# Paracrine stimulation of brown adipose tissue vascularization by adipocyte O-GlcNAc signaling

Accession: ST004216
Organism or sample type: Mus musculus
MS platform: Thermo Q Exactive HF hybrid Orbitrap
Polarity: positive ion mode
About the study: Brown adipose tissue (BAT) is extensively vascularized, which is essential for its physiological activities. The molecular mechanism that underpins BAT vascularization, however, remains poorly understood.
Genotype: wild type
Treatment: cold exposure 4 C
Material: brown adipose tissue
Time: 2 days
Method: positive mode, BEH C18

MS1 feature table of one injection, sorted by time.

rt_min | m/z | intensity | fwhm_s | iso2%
12.10 | 790.536 | 3.3e5 | 5 | -
12.12 | 125.986 | 8.7e5 | 9 | -
12.12 | 171.099 | 3.3e5 | 167 | -
12.13 | 161.012 | 4.4e6 | 3 | -
12.16 | 797.592 | 3.9e5 | 5 | -
12.17 | 412.778 | 4.7e6 | 6 | -
12.17 | 808.583 | 2.8e6 | 7 | 12
12.17 | 420.764 | 1.3e6 | 6 | -
12.17 | 420.265 | 8.8e5 | 6 | -
12.17 | 404.789 | 8.1e5 | 6 | -
12.17 | 805.575 | 5.6e5 | 5 | -
12.17 | 87.399 | 5.4e5 | 5 | -
12.19 | 809.085 | 3.3e5 | 6 | -
12.24 | 161.012 | 5.4e6 | 7 | -
12.25 | 141.959 | 4.2e6 | 8 | -
12.25 | 744.555 | 1.1e6 | 5 | 10
12.25 | 391.754 | 9.0e5 | 5 | -
12.29 | 141.959 | 4.3e6 | 6 | -
12.30 | 100.112 | 2.6e6 | 36 | -
12.30 | 90.091 | 2.4e6 | 36 | -
12.30 | 145.047 | 6.9e5 | 24 | -
12.31 | 352.246 | 6.9e5 | 21 | -
12.31 | 278.245 | 4.6e5 | 20 | -
12.31 | 305.264 | 4.2e5 | 25 | -
12.32 | 338.342 | 1.5e6 | 22 | -
12.33 | 88.084 | 3.4e6 | 124 | -
12.33 | 240.157 | 5.9e5 | 30 | -
12.34 | 129.052 | 8.3e5 | 170 | -
12.34 | 408.309 | 3.4e5 | 21 | -
12.35 | 304.261 | 2.1e6 | 21 | -
12.35 | 185.115 | 1.6e6 | 161 | -
12.35 | 115.037 | 1.3e6 | 23 | -
12.35 | 360.324 | 9.6e5 | 25 | -
12.35 | 127.073 | 3.8e5 | 157 | -
12.35 | 302.245 | 3.6e5 | 26 | -
12.35 | 199.131 | 3.3e5 | 31 | -
12.36 | 172.095 | 3.4e6 | 21 | -
12.36 | 173.079 | 1.0e6 | 29 | -
12.36 | 296.219 | 5.4e5 | 27 | -
12.36 | 183.136 | 4.2e5 | 154 | -
